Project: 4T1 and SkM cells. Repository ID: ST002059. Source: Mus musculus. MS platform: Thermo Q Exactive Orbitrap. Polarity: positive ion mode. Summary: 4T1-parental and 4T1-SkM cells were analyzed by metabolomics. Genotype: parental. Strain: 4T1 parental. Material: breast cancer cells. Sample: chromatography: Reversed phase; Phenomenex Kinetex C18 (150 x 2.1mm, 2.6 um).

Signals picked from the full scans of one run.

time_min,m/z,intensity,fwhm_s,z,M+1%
0.70,496.817,7.2e4,2,-,-
0.70,253.008,6.8e4,4,-,-
0.70,862.700,6.7e4,2,-,-
0.70,698.778,6.4e4,2,-,-
0.70,786.706,6.1e4,2,-,-
0.70,70.065,5.9e4,3,-,-
0.70,160.920,5.9e4,3,-,-
0.70,194.119,5.8e4,2,-,-
0.70,638.756,5.7e4,2,-,-
0.70,582.717,5.5e4,4,-,-
0.70,514.757,5.3e4,3,-,-
0.70,80.973,4.6e4,2,-,-
0.70,201.052,4.4e4,2,-,-
0.70,616.775,4.2e4,2,-,-
0.70,83.085,4.1e4,62,-,-
0.70,149.129,3.1e4,1,-,-
0.70,536.738,3.0e4,2,-,-
0.70,115.050,2.8e4,2,-,-
0.71,146.118,2.8e5,2,-,-
0.71,145.050,2.0e5,63,-,-
0.71,324.059,1.4e5,3,-,-
0.71,124.039,8.0e4,3,-,-
0.71,280.878,5.6e4,3,-,-
0.71,332.095,4.7e4,2,-,-
0.71,310.113,4.5e4,2,-,-
0.71,85.048,4.3e4,31,-,-
0.71,368.022,3.9e4,2,-,-
0.71,75.100,3.1e4,3,-,-
0.72,86.060,1.1e5,68,-,-
0.72,209.120,6.1e4,5,-,-
0.72,187.126,4.6e4,64,-,-
0.72,192.123,4.4e4,2,-,-
0.72,129.055,3.1e4,2,-,-
0.72,98.060,5.2e4,63,-,-
0.72,174.113,4.1e4,2,-,-
0.72,211.136,4.0e4,4,-,-
0.73,127.075,7.6e4,68,-,-
0.73,144.102,6.9e4,8,-,-
0.73,171.063,3.7e4,9,-,-
0.73,159.063,2.7e4,1,-,-
0.73,386.715,2.7e4,2,-,-
0.73,304.825,2.7e4,1,-,-
0.73,129.091,2.6e4,4,-,-
0.73,152.057,7.0e4,4,-,-
0.73,124.039,6.4e4,3,-,-
0.73,138.055,4.7e4,7,-,-
0.73,208.118,4.7e4,2,-,-
0.73,101.096,4.2e4,49,-,-
0.73,144.138,3.9e4,12,-,-
0.73,211.169,3.1e4,60,-,-
0.74,210.128,2.7e5,75,1,18
0.74,113.060,8.4e4,66,-,-
0.74,206.820,3.6e4,5,-,-
0.74,252.174,3.1e4,60,-,-
0.74,366.721,2.9e4,3,-,-
0.75,127.039,1.9e5,68,-,-
0.75,88.039,1.1e5,60,-,-
0.75,308.762,7.2e4,4,-,-
0.75,134.118,6.8e4,3,-,-
0.75,250.803,6.3e4,4,-,-
0.75,291.830,4.0e4,5,-,-
0.75,191.927,3.9e4,6,-,-
0.75,289.833,3.9e4,3,-,-
0.75,306.765,3.8e4,3,-,-
0.75,274.830,3.6e4,6,-,-
0.75,235.869,3.3e4,3,-,-
0.75,257.898,2.5e4,3,-,-
0.75,248.806,6.0e4,4,-,-
0.75,310.759,4.8e4,4,-,-
0.75,119.082,4.6e4,8,-,-
0.75,208.859,3.9e4,4,-,-
0.75,324.735,3.6e4,2,-,-
0.75,352.803,3.5e4,3,-,-
0.75,208.817,3.5e4,4,-,-
0.75,310.807,3.4e4,4,-,-
0.75,148.097,3.1e4,3,-,-
0.75,370.762,3.1e4,3,-,-
0.75,194.842,3.0e4,3,-,-
0.75,284.859,3.0e4,3,-,-
0.76,252.801,3.5e4,5,-,-
0.76,347.025,2.6e5,2,-,-
0.76,369.007,1.4e5,2,-,-
0.76,175.913,8.4e4,7,-,-
0.76,233.872,8.4e4,5,-,-
0.76,134.081,7.0e4,2,-,-
0.76,249.108,6.9e4,3,-,-
0.76,192.845,6.4e4,6,-,-
0.76,466.983,5.2e4,1,-,-
0.76,216.940,5.1e4,5,-,-
0.76,270.817,4.9e4,5,-,-
0.76,376.848,4.5e4,8,-,-
0.76,156.063,4.2e4,2,-,-
0.76,330.821,4.0e4,7,-,-
0.76,290.802,3.5e4,5,-,-
0.76,126.103,3.3e4,7,-,-
0.76,336.830,3.3e4,3,-,-
0.76,264.874,2.9e4,3,-,-
0.76,312.803,2.8e4,3,-,-
0.76,295.872,2.7e4,1,-,-
0.76,189.888,2.5e4,4,-,-
0.77,75.055,3.3e5,68,-,-
0.77,85.076,2.2e5,7,-,-
0.77,235.916,1.9e5,6,-,-
0.77,325.043,1.8e5,3,-,-
0.77,173.916,1.3e5,6,-,-
0.77,251.888,8.5e4,6,-,-
0.77,231.875,8.4e4,4,-,-
0.77,252.848,7.6e4,6,-,-
0.77,268.820,7.4e4,6,-,-
0.77,214.942,7.4e4,6,-,-
0.77,190.848,7.2e4,5,-,-
0.77,237.913,6.9e4,5,-,-
0.77,320.933,6.7e4,4,-,-
0.77,262.877,6.5e4,6,-,-
0.77,254.845,5.9e4,5,-,-
0.77,174.957,5.6e4,14,-,-
0.77,204.918,4.6e4,7,-,-
0.77,116.011,4.5e4,11,-,-
0.77,314.848,4.4e4,7,-,-
0.77,293.874,4.3e4,5,-,-
0.77,582.060,4.2e4,4,-,-
0.77,313.888,4.1e4,7,-,-
0.77,181.083,3.9e4,8,-,-
0.77,210.856,3.1e4,5,-,-
0.77,98.071,2.7e4,8,-,-
0.77,238.952,2.6e4,5,-,-
0.77,97.040,2.4e4,7,-,-
0.78,178.993,3.7e5,4,-,-
0.78,330.073,2.0e5,2,-,-
0.78,177.958,1.7e5,17,-,-
0.78,174.953,1.5e5,30,-,-
0.78,91.027,1.3e5,3,-,-
0.78,297.916,1.0e5,7,-,-
0.78,298.951,9.8e4,4,-,-
0.78,229.907,9.6e4,10,-,-
0.78,131.082,8.6e4,55,-,-
0.78,352.055,8.1e4,1,-,-
0.78,193.930,7.9e4,13,-,-
0.78,104.071,6.5e4,72,-,-
0.78,301.141,5.9e4,10,-,-
0.78,258.933,5.8e4,4,-,-
0.78,222.929,5.5e4,9,-,-
0.78,132.987,5.3e4,5,-,-
0.78,192.159,4.7e4,2,-,-
0.78,560.079,4.5e4,10,-,-
0.78,324.877,4.3e4,8,-,-
0.78,256.890,4.3e4,6,-,-
0.78,274.900,4.0e4,8,-,-
0.78,217.104,4.0e4,8,-,-
0.78,151.937,3.2e4,15,-,-
0.78,354.866,3.0e4,7,-,-
0.78,230.964,2.9e4,5,-,-
0.78,126.989,2.5e4,3,-,-
0.78,153.139,2.5e4,3,-,-
0.78,132.531,2.1e4,6,-,-
0.78,245.945,1.4e5,7,-,-
0.78,275.934,1.3e5,8,-,-
0.78,118.123,8.1e4,3,-,-
0.78,124.039,6.8e4,6,-,-
0.78,187.108,6.5e4,2,-,-
0.78,174.995,6.3e4,13,-,-
0.78,208.982,5.4e4,10,-,-
0.78,201.986,5.4e4,12,-,-
0.78,291.906,4.7e4,8,-,-
0.78,168.961,4.6e4,8,-,-
0.78,270.933,4.3e4,6,-,-
0.78,219.987,3.8e4,8,-,-
0.78,236.994,3.7e4,8,-,-
0.78,176.953,3.1e4,7,-,-
0.78,200.877,3.0e4,5,-,-
0.78,196.017,2.8e4,5,-,-
0.78,82.026,2.6e4,5,-,-
0.79,189.959,3.9e4,21,-,-
0.79,157.011,3.5e4,3,-,-
0.79,214.002,2.4e4,2,-,-
0.80,241.973,3.5e4,12,-,-
0.80,90.507,3.2e4,6,-,-
0.80,129.053,2.5e4,3,-,-
0.80,293.945,2.3e4,2,-,-
0.80,156.984,1.9e5,9,-,-
0.80,110.522,1.0e5,4,-,-
0.80,213.983,8.1e4,28,-,-
0.80,198.011,7.6e4,8,-,-
0.80,183.945,7.0e4,9,-,-
0.80,238.927,6.7e4,16,-,-
0.80,205.118,6.6e4,2,-,-
0.80,264.989,5.4e4,9,-,-
0.80,260.011,4.5e4,7,-,-
0.80,316.961,3.6e4,6,-,-
0.80,193.131,3.1e4,7,-,-
0.80,136.931,2.4e4,7,-,-
0.80,195.138,2.3e4,5,-,-
0.81,195.968,3.5e5,16,-,-
0.81,234.956,2.1e5,8,-,-
0.81,130.509,1.3e5,9,-,-
0.81,223.963,1.3e5,9,-,-
0.81,123.049,1.1e5,8,-,-
0.81,236.957,6.6e4,9,-,-
0.81,158.981,6.2e4,10,-,-
0.81,133.968,6.1e4,17,-,-
0.81,99.014,5.9e4,4,-,-
0.81,372.545,4.8e4,6,-,-
0.81,138.495,3.8e4,8,-,-
0.81,231.903,3.5e4,8,-,-
0.81,170.961,3.3e4,8,-,-
0.81,138.054,2.8e4,3,-,-
0.81,113.017,2.7e4,6,-,-
0.81,203.067,2.1e4,5,-,-
0.81,324.033,8.7e4,1,-,-
0.81,252.943,3.3e4,7,-,-
0.81,140.021,2.7e4,7,-,-
0.82,146.118,8.9e4,3,-,-
0.82,245.113,6.5e4,2,-,-
0.82,156.077,2.6e4,3,-,-
0.82,135.965,2.5e4,4,-,-
0.82,176.992,1.9e4,5,-,-
0.83,392.034,2.0e5,2,-,-
0.83,234.538,1.3e5,2,-,-
0.83,468.029,7.6e4,2,-,-
0.83,105.520,3.1e4,6,-,-
0.83,221.149,3.0e4,3,-,-
0.83,172.133,2.2e4,3,-,-
0.83,155.991,1.9e4,4,-,-
0.83,189.073,1.2e5,2,-,-
0.83,115.957,4.7e4,22,-,-
0.83,226.951,4.3e4,5,-,-
0.83,126.989,3.9e4,5,-,-
0.83,210.932,3.1e4,6,-,-
0.83,201.123,2.8e4,2,-,-
0.84,146.980,2.7e4,7,-,-
0.84,153.993,2.2e4,6,-,-
0.84,112.076,2.1e4,4,-,-
0.84,197.992,1.7e4,2,-,-
0.85,208.118,3.5e5,2,1,10
0.85,130.602,7.2e4,3,-,-
0.85,77.999,3.2e4,6,-,-
0.85,154.942,2.6e4,10,-,-
0.85,100.011,2.6e4,6,-,-
0.85,107.085,1.5e4,3,-,-
0.85,136.062,3.2e5,2,-,-
0.85,686.098,2.9e5,2,1,25
0.85,386.047,2.0e5,2,-,-
0.85,351.535,1.4e5,2,2,24
0.85,708.080,6.7e4,2,-,-
0.85,160.133,6.2e4,1,-,-
0.85,131.930,6.0e4,24,-,-
0.85,542.068,4.9e4,2,-,-
0.85,408.029,4.2e4,1,-,-
0.85,359.521,4.2e4,2,-,-
0.85,580.015,3.5e4,2,-,-
0.85,784.075,3.4e4,2,-,-
0.85,152.947,2.2e4,5,-,-
0.86,153.054,1.4e5,1,-,-
0.86,156.102,9.8e4,1,-,-
0.86,153.041,7.3e4,3,-,-
0.86,187.000,5.9e4,14,-,-
0.86,97.028,4.0e4,6,-,-
0.86,140.068,3.9e4,22,-,-
0.86,175.036,2.6e4,1,-,-
0.86,139.112,2.5e4,6,-,-
0.86,123.117,2.5e4,7,-,-
0.86,153.998,2.3e4,4,-,-
0.86,131.070,2.3e4,6,-,-
0.86,154.967,2.1e4,5,-,-
0.86,166.086,2.0e4,3,-,-
0.86,82.065,1.9e4,5,-,-
0.86,209.153,1.7e4,2,-,-
0.86,109.515,1.7e4,2,-,-
0.86,90.055,3.1e5,58,-,-
0.86,211.940,6.3e4,12,-,-
0.86,87.080,5.7e4,23,-,-
0.86,450.018,5.1e4,18,-,-
0.86,172.952,4.6e4,11,-,-
0.86,173.092,4.2e4,2,-,-
0.86,88.525,2.8e4,4,-,-
0.86,140.982,2.7e4,6,-,-
0.86,127.112,2.4e4,6,-,-
0.86,235.169,2.3e4,3,-,-
0.86,87.004,2.3e4,2,-,-
0.86,223.169,2.0e4,2,-,-
0.87,216.120,3.0e5,2,-,-
0.87,102.970,1.9e5,53,-,-
0.87,230.113,3.8e4,2,-,-
0.87,213.978,3.8e4,8,-,-
0.87,128.019,3.7e4,5,-,-
0.87,168.990,2.6e4,2,-,-
0.87,147.990,2.4e4,5,-,-
0.87,114.967,2.0e4,3,-,-
0.88,156.063,3.1e5,2,-,-
0.88,159.969,3.0e5,54,-,-
0.88,338.101,1.7e5,1,-,-
0.88,106.086,1.5e5,2,-,-
0.88,178.107,1.1e5,2,-,-
0.88,170.958,3.3e4,7,-,-
0.88,79.021,1.5e5,1,-,-
0.89,179.048,3.2e5,1,-,-
0.89,290.134,3.2e5,1,-,-
0.89,189.123,3.1e5,1,-,-
0.89,346.037,3.0e5,1,-,-
0.89,210.061,2.8e5,1,-,-
0.89,385.128,2.8e5,1,-,-
0.89,251.069,2.4e5,1,-,-
0.89,182.528,2.3e5,1,-,-
0.89,233.059,2.1e5,1,-,-
0.89,76.021,2.0e5,1,-,-
0.89,152.071,1.9e5,1,-,-
0.89,144.605,1.7e5,1,-,-
0.89,158.118,1.5e5,1,-,-
0.89,517.577,1.5e5,1,-,-
0.89,444.014,1.4e5,1,-,-
0.89,119.035,1.3e5,2,-,-
0.89,172.133,1.2e5,1,-,-
0.89,350.671,1.2e5,1,-,-
0.89,374.036,1.1e5,1,-,-
0.89,247.128,1.1e5,1,-,-
0.89,175.119,1.1e5,1,-,-
0.89,173.523,8.8e4,2,-,-
0.89,283.263,7.5e4,71,-,-
0.89,120.081,6.8e4,1,-,-
0.89,126.990,6.4e4,4,-,-
0.89,160.060,5.0e4,1,-,-
0.89,222.097,4.3e4,1,-,-
0.89,199.133,2.9e4,56,-,-
0.89,121.040,4.4e5,1,-,-
0.89,352.055,4.0e5,1,-,-
0.89,267.058,3.8e5,1,-,-
0.89,183.042,3.4e5,1,-,-
0.89,102.055,2.4e5,72,-,-
0.89,175.108,2.4e5,1,-,-
0.89,219.134,2.4e5,2,1,18
0.89,326.056,2.1e5,1,-,-
0.89,170.065,1.9e5,1,-,-
0.89,246.144,1.7e5,1,-,-
0.89,135.003,1.5e5,2,-,-
0.89,210.135,1.4e5,1,-,-
0.89,221.149,1.4e5,1,-,-
0.89,208.154,1.4e5,1,-,-
0.89,120.981,1.4e5,18,-,-
0.89,181.009,1.3e5,1,-,-
0.89,175.002,1.3e5,1,-,-
0.89,635.141,1.2e5,1,-,-
0.89,126.537,1.2e5,2,-,-
0.89,222.134,1.1e5,1,-,-
0.89,450.031,9.0e4,1,-,-
0.89,236.998,8.9e4,1,-,-
0.89,80.049,8.3e4,4,-,-
0.89,124.039,7.9e4,3,-,-
0.89,148.097,7.0e4,1,-,-
0.89,70.065,6.9e4,3,-,-
0.89,143.082,6.6e4,8,-,-
0.89,129.052,6.5e4,2,-,-
0.89,155.993,5.0e4,9,-,-
0.89,85.028,4.5e4,5,-,-
0.89,126.055,4.1e4,61,-,-
0.89,72.044,4.0e4,9,-,-
0.89,157.122,3.1e4,25,-,-
0.89,110.060,3.1e4,61,-,-
0.90,141.959,3.9e5,53,-,-
0.90,173.117,4.7e4,61,-,-
0.90,108.536,4.2e4,13,-,-
0.90,114.971,3.2e4,27,-,-
0.90,155.070,3.0e4,54,-,-
0.90,139.963,2.7e4,51,-,-
0.91,147.044,2.7e5,1,-,-
0.91,119.049,2.5e5,1,-,-
0.91,204.063,2.1e5,1,-,-
0.91,114.055,1.1e5,11,-,-
0.91,132.066,7.8e4,3,-,-
0.91,255.231,7.1e4,64,-,-
0.91,121.065,7.1e4,1,-,-
0.91,226.045,6.8e4,1,-,-
0.91,266.033,6.2e4,1,-,-
0.91,108.517,5.0e4,9,-,-
0.91,155.974,3.2e4,53,-,-
0.91,110.522,1.1e5,7,-,-
0.92,118.123,3.6e5,2,-,-
0.92,164.057,1.4e5,2,-,-
0.92,205.118,1.1e5,2,-,-
0.92,189.073,3.4e4,2,-,-
0.92,171.063,3.4e4,3,-,-
0.92,208.982,3.3e4,7,-,-
0.92,195.099,2.3e4,6,-,-
0.92,99.014,7.8e4,4,-,-
0.92,119.001,7.6e4,16,-,-
0.92,235.916,3.6e4,7,-,-
0.92,138.495,2.8e4,18,-,-
0.92,173.916,2.7e4,18,-,-
0.92,219.987,2.7e4,20,-,-
0.92,170.961,2.4e4,21,-,-
0.92,157.974,2.2e4,7,-,-
0.92,297.916,2.2e4,2,-,-
0.92,140.002,2.1e4,11,-,-
0.93,120.024,1.2e5,12,-,-
0.93,260.160,9.4e4,3,-,-
0.93,170.958,3.4e4,38,-,-
0.93,168.961,2.8e4,19,-,-
0.93,203.067,2.7e4,47,-,-
0.93,240.924,2.4e4,2,-,-
0.93,116.972,2.3e4,2,-,-
0.93,83.038,2.3e4,14,-,-
